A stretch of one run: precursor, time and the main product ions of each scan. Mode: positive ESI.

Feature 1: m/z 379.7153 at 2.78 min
strong (>30%): 70.067 217.135 245.125
medium (5-30%): 102.049 110.073 116.078 120.081 121.082 144.122 170.139 171.109 176.136 183.108 186.140 197.124 199.111 218.140 219.129 225.094 226.128 227.103 229.116 268.168 273.156 310.153 314.196 326.178 344.182

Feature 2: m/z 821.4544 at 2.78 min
strong (>30%): 169.134 215.142 272.158 338.131 409.209 437.205
medium (5-30%): 155.080 170.131 197.130 216.142 217.142 241.081 268.163 273.160 367.232 376.190 385.247 386.245 391.199 410.211 411.203 438.210 522.298 550.281 581.360 582.378 607.308 608.330

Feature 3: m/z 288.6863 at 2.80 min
strong (>30%): 110.073 178.135 223.157
medium (5-30%): 70.068 95.063 111.074 116.072 179.138 183.147 206.132 224.158 251.153
weak (<5%): 83.062 86.095 93.042 123.053 136.086 138.069 207.138 233.141 234.120 261.024

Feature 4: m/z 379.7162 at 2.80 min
strong (>30%): 70.067 183.111 199.108 217.134 227.104 245.130
medium (5-30%): 72.084 84.045 118.087 141.102 152.064 155.073 169.101 171.109 194.126 197.130 202.111 218.136 228.098 229.123 247.129 268.170 270.157 273.161 274.996 298.156 344.187 372.970

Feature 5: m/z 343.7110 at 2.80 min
strong (>30%): 70.067 155.084 169.107 186.135 197.101 214.129
medium (5-30%): 109.079 112.086 113.073 127.091 128.096 139.101 142.093 156.091 157.108 162.097 172.098 206.093 207.117 215.132 221.109 229.160 251.153 253.139 278.169 310.198 311.192 312.188

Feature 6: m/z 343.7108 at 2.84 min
strong (>30%): 70.069 169.109 186.137 197.102 214.130 217.133 311.178
medium (5-30%): 112.085 115.084 120.081 137.075 140.080 154.099 155.082 157.111 166.057 170.114 178.138 183.145 198.108 207.108 215.126 218.137 226.148 229.156 277.199 293.183 294.157

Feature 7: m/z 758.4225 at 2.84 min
strong (>30%): 344.182
medium (5-30%): 199.108 217.135 227.102 229.125 245.130 247.132 268.166 345.187 415.233 471.224 491.249 588.302 589.306
weak (<5%): 70.066 171.113 218.140 228.110 246.130 273.163 316.165 326.177 346.184 387.241 659.327

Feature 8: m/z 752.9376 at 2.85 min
strong (>30%): 215.137 340.163
medium (5-30%): 126.098 169.135 173.129 183.152 197.133 216.141 226.116 229.156 244.125 245.134 261.131 308.189 316.183 323.124 326.188 331.161 344.174 408.234 415.229 425.245 426.259 453.243 454.248 489.230 537.301 638.349

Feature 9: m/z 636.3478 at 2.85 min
strong (>30%): 233.130 261.127
medium (5-30%): 120.082 183.147 217.139 229.154 234.137 245.117 279.134 285.194 293.161 300.121 358.206 376.181 408.188 428.205 456.761 490.277
weak (<5%): 142.170 155.082 175.080 188.878 216.092 244.129 326.206 359.195 400.200 603.289

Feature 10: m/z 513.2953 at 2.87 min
strong (>30%): 171.151 195.114 217.134 245.119 342.182 455.266
medium (5-30%): 70.069 98.062 116.071 139.086 167.122 168.125 173.132 197.131 199.146 208.106 209.099 214.139 228.140 233.170 243.139 278.173 358.215 365.682 394.711 427.261 441.256 487.280

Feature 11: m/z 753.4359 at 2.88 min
strong (>30%): 215.135 226.117 229.155 340.159
medium (5-30%): 198.123 230.119 263.129 270.174 297.141 298.184 316.177 326.199 331.157 341.179 344.184 357.201 365.221 391.224 409.244 425.245 426.245 433.192 453.256 466.774 530.291 540.282 636.342 653.350

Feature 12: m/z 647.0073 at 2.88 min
strong (>30%): 229.155 235.119 266.135 331.161 363.186 405.727 428.214
medium (5-30%): 120.081 155.094 195.107 217.123 226.122 230.160 249.102 251.128 259.136 278.160 314.138 315.154 332.169 335.178 367.248 377.211 395.224 419.719 468.242 501.238 607.823

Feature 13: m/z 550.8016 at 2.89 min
strong (>30%): 183.148 213.086 230.113 337.220 365.223
medium (5-30%): 70.069 86.099 136.074 155.085 195.114 200.108 211.139 212.109 215.144 217.132 231.124 235.137 236.148 240.172 245.126 252.133 268.160 338.225 342.170 367.232 399.201 439.200 525.806

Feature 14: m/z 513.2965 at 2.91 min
strong (>30%): 217.135 245.119 342.181
medium (5-30%): 70.067 84.045 101.071 120.082 126.054 167.117 171.150 172.151 181.102 195.112 197.130 218.137 227.103 246.123 343.184 355.164 358.211 427.270 455.263 456.268 472.291 486.267
weak (<5%): 199.136 209.094 233.166

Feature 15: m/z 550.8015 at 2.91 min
strong (>30%): 155.084 183.149 230.115 252.138 337.223
medium (5-30%): 136.075 197.131 211.147 213.089 217.135 218.139 231.115 235.145 240.170 245.129 263.142 302.144 365.218 399.199 439.193 462.268
weak (<5%): 133.058 156.086 184.156 261.125 268.168 360.193 484.295

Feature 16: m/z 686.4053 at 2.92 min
strong (>30%): 229.157
medium (5-30%): 86.099 120.081 169.110 185.092 186.094 189.089 190.086 197.110 212.102 217.082 230.154 235.115 267.137 309.144 314.168 325.666 332.158 344.189 370.770 430.260 440.251 441.219 458.256 459.257 488.406 534.226 669.383

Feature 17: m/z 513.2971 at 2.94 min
strong (>30%): 217.134 245.120 342.181
medium (5-30%): 70.066 72.083 120.083 126.055 167.117 171.149 195.115 227.104 246.124 343.187 358.213 359.212 427.273 455.266 472.288 473.290 486.273
weak (<5%): 86.097 101.069 181.099 209.092 214.143 233.165 261.164 330.222

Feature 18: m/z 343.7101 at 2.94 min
strong (>30%): 70.065 169.109 186.139 214.130
medium (5-30%): 71.075 112.095 113.067 142.097 144.114 154.099 155.086 157.103 172.111 179.092 183.158 187.060 197.107 198.113 217.133 223.160 229.156 230.163 235.127 237.109 251.150 257.115 299.143 311.193

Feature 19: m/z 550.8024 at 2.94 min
strong (>30%): 230.114 337.223
medium (5-30%): 70.069 136.075 155.082 183.149 213.088 217.129 231.118 235.146 240.169 245.129 252.134 263.144 338.228 365.223 366.214
weak (<5%): 116.073 169.134 184.150 218.134 236.145 246.120 303.211 318.140 360.178 400.197 436.302

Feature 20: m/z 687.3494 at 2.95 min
strong (>30%): 229.154
medium (5-30%): 120.081 167.080 184.104 189.085 212.104 217.085 230.157 245.120 309.148 312.121 363.171 395.232 419.184 440.251 534.217 535.215 573.313
weak (<5%): 157.102 185.093 202.123 213.094 214.128 314.151 420.196 423.211 441.228 498.201

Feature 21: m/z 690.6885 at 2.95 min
strong (>30%): 217.080 229.156
medium (5-30%): 70.065 120.081 155.089 157.112 167.080 184.115 185.092 212.114 213.123 226.116 230.162 235.117 251.152 269.109 270.111 278.152 294.140 314.140 353.151 380.173 428.216 429.212 441.260 516.227 526.277 687.396

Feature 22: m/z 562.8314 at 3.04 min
strong (>30%): 120.081 171.150 183.116 195.112 217.134 227.106 245.127 306.146 342.186 427.270 455.267 456.269 472.295
medium (5-30%): 72.083 86.093 167.117 197.128 199.116 214.136 229.129 247.132 292.166 326.168 344.175 345.194 359.210 453.222 486.272

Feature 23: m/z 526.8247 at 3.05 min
strong (>30%): 229.159
medium (5-30%): 74.066 125.120 127.091 143.136 155.083 160.074 169.132 179.118 183.144 189.966 217.077 230.167 232.150 240.158 254.028 290.081 311.187 314.200 349.710 351.165 377.205 389.674 404.715 410.247 426.755 507.321 525.244

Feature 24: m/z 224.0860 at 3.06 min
strong (>30%): 179.060 207.056
medium (5-30%): 152.051 180.065 181.077 197.064 208.061
weak (<5%): 69.074 110.093 125.034 126.048 128.046 130.051 138.995 153.047 154.067 170.064 171.055 182.073 196.089 209.061

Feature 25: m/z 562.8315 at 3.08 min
strong (>30%): 120.082 171.150 195.114 199.113 217.134 227.106 229.126 245.130 326.172 342.184 344.182 427.274 455.266 472.290
medium (5-30%): 70.069 84.046 167.118 208.109 209.095 233.168 246.133 292.168 306.143 343.182 345.185 358.219 456.261 555.334

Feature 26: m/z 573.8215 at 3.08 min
strong (>30%): 171.149 426.217 427.221 474.743
medium (5-30%): 70.068 183.115 199.143 215.141 217.142 229.155 233.171 245.126 292.180 344.177 366.167 375.240 377.183 425.207 425.719 426.714 434.175 455.261 462.232 472.297 475.253 475.747 480.252 508.245

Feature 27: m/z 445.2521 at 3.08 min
strong (>30%): 217.129 229.157
medium (5-30%): 70.068 72.080 127.090 129.101 136.079 154.067 155.082 183.152 213.141 222.119 231.156 233.128 235.139 240.123 245.131 253.145 263.136 284.146 286.174 287.178 298.157 302.149 318.186 338.196 383.231 399.201

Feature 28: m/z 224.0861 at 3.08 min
strong (>30%): 179.061 207.055
medium (5-30%): 152.053 180.062 181.074 197.070 208.057
weak (<5%): 153.051 170.058 171.053 196.085 224.086

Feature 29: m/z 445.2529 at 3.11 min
strong (>30%): 70.068 136.076 155.082 217.134 229.153 235.143 245.133 252.132
medium (5-30%): 110.073 165.064 182.107 183.152 218.134 233.122 246.135 254.147 263.150 274.155 286.179 287.178 296.214 302.140 311.146 337.204 373.205 383.234 384.232 424.139

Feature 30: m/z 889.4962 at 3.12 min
strong (>30%): 229.158 383.229
medium (5-30%): 217.135 230.157 245.132 263.140 286.177 337.223 360.195 384.232 399.206 627.347 628.352
weak (<5%): 155.085 235.142 246.138 252.136 270.134 342.182 385.235 479.261 480.280 507.251 508.245 558.258 629.359 773.499 889.489

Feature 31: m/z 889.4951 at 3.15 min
strong (>30%): 383.228 627.350
medium (5-30%): 217.134 229.155 235.142 245.126 263.137 286.178 360.192 384.232 399.201 628.355
weak (<5%): 136.078 155.085 207.126 218.139 230.157 244.129 264.133 301.127 337.213 338.219 385.239 400.191 409.189 427.914 479.266 527.005

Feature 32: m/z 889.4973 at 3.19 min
strong (>30%): 229.158 383.224
medium (5-30%): 70.068 86.104 137.071 155.075 181.093 184.099 217.135 226.157 230.157 233.150 235.141 245.138 263.137 286.180 337.224 376.190 384.239 507.258 528.513 562.966 587.301 627.348 628.366 662.312 668.379 701.035

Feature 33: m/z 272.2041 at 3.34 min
strong (>30%): 272.201
medium (5-30%): 110.073 145.057 159.076 172.076 174.103 175.081 184.074 185.083 186.091 187.095 205.122 211.089 268.126 270.192

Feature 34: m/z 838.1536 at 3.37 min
strong (>30%): 245.116
medium (5-30%): 169.134 183.158 207.052 213.131 233.170 246.121 251.161 269.108 297.191 308.197 340.151 343.118 355.190 356.157 394.242 405.137 409.240 410.243 428.178 441.282 443.159 452.208 455.263 482.269 564.268 573.573 638.327

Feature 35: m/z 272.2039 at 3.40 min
strong (>30%): 159.067 172.078 184.076 270.183
medium (5-30%): 84.082 138.027 142.063 146.049 160.074 168.108 173.077 174.077 175.063 185.081 186.091 191.074 197.077 198.027 199.060 212.128 226.119 241.111

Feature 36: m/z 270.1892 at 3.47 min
strong (>30%): 172.074 270.189
medium (5-30%): 70.063 144.076 145.049 153.087 156.003 156.083 157.080 159.069 168.083 169.093 184.077 185.080

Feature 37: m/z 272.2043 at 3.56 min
strong (>30%): 159.068 184.075 185.084 270.186 272.203
medium (5-30%): 160.071 172.077 175.068 176.161 197.077 201.115
weak (<5%): 95.086 130.066 158.064 168.009 170.071 173.068 174.052 178.052 183.037 186.094 187.086 189.071 196.112 212.105 226.128

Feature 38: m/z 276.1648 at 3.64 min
strong (>30%): 175.062 274.181
medium (5-30%): 132.043 147.072 173.078 176.067 188.069 189.074 190.071 256.124 258.142 262.085 267.145
weak (<5%): 159.067 160.074 235.169

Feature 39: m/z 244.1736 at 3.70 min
strong (>30%): 159.068 244.170
medium (5-30%): 160.077 172.072 175.063 184.077 185.078 186.052 242.149
weak (<5%): 95.093 130.066 137.953 146.056 154.067 157.088 161.075 162.051 167.068 167.992 168.090 173.086 174.066 188.090 198.098 199.095 213.066 215.099 227.088

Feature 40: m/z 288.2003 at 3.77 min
strong (>30%): 159.067 172.077 270.184 271.187 286.181
medium (5-30%): 160.072 173.080 174.055 175.061 183.073 184.075 185.083 186.094 198.089
weak (<5%): 129.080 130.069 131.071 145.043 158.058 162.052 170.064 187.060 200.068 210.099 214.138 235.111 247.126 272.184

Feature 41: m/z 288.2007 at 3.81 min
strong (>30%): 159.069 270.187 286.181
medium (5-30%): 158.064 160.076 162.058 172.076 175.065 183.069 184.077 185.083 186.085 188.074 198.092 212.107 271.192
weak (<5%): 117.055 130.029 145.049 147.071 164.066 173.083 173.968 182.098 199.101 202.084 226.122 270.005

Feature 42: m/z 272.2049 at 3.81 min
strong (>30%): 159.069 270.187 272.201
medium (5-30%): 158.066 160.072 168.081 172.075 173.078 175.063 184.077 185.081 186.088
weak (<5%): 122.066 131.049 145.057 146.061 147.075 148.082 167.073 177.045 185.166 187.065 188.073 198.090 200.117 204.921 211.080 212.109

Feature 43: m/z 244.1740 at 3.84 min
strong (>30%): 159.070
medium (5-30%): 147.069 158.064 160.072 172.073 173.081 175.062 184.078 185.080 186.054 202.093 220.234 242.152
weak (<5%): 130.058 131.071 146.090 161.076 162.056 168.083 174.010 174.094 188.078

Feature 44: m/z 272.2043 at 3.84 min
strong (>30%): 159.067 184.075 270.185 272.201
medium (5-30%): 160.068 172.076 185.080 186.083 198.088
weak (<5%): 81.076 120.088 130.076 132.050 145.049 146.056 147.075 158.056 161.076 162.064 168.080 170.062 173.086 175.064 176.085 183.070 206.970 213.117 268.074

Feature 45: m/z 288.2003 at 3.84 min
strong (>30%): 159.066 172.078 184.075 198.090 286.180
medium (5-30%): 128.060 132.043 145.049 158.064 162.053 173.081 175.059 176.072 186.062 187.057 188.070 189.076 196.943 197.077 199.099 200.077 213.131 228.136 241.161 268.170 269.181 270.187 271.172

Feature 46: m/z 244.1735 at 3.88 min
strong (>30%): 159.068 244.171
medium (5-30%): 160.071 172.076 184.076 185.080 186.086 242.154
weak (<5%): 120.043 130.068 142.078 158.059 161.072 168.084 170.064 173.083 175.061 176.051 177.033 188.080 199.097 200.077 241.081

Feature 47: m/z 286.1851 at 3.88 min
strong (>30%): 159.069 172.079 175.063 176.068 184.076 186.079 188.072 198.093
medium (5-30%): 130.066 146.056 147.067 155.065 156.084 161.076 162.056 174.052 183.067 185.082 187.139 188.931 189.071 199.092 200.076 202.086 211.098 212.105 240.134 284.189

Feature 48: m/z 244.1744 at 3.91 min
strong (>30%): 159.068
medium (5-30%): 158.059 160.072 172.076 173.079
weak (<5%): 130.064 184.073 185.080 186.063

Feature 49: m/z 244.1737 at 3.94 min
strong (>30%): 159.069 244.171
medium (5-30%): 160.071 172.075 175.055
weak (<5%): 104.110 120.039 130.073 142.063 158.064 168.083 173.084 174.086 184.077 185.074 186.055 188.079 193.806 200.077 201.079 204.064 230.201

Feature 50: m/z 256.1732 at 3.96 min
strong (>30%): 158.064 159.065 162.057 175.060 184.077 185.080 186.065
medium (5-30%): 129.071 130.073 133.048 146.061 147.067 172.073 173.086 177.899 188.077 197.086 200.104 202.083 212.090 214.128 216.176

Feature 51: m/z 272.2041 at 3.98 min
strong (>30%): 159.070 270.186 272.202
medium (5-30%): 160.073 172.078 184.076 185.083 186.086
weak (<5%): 116.050 118.043 130.067 145.057 146.056 148.035 161.076 162.059 168.085 170.058 173.084 175.061 176.084 187.093 189.097 198.090 200.073 202.111 208.983 212.114

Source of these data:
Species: Pseudomonas aeruginosa
MS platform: microTOF LC
Study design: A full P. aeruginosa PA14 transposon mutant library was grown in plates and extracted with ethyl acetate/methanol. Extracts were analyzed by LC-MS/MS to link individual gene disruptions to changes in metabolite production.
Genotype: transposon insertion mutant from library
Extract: ethyl acetate/methanol
Strain: PA14
Project: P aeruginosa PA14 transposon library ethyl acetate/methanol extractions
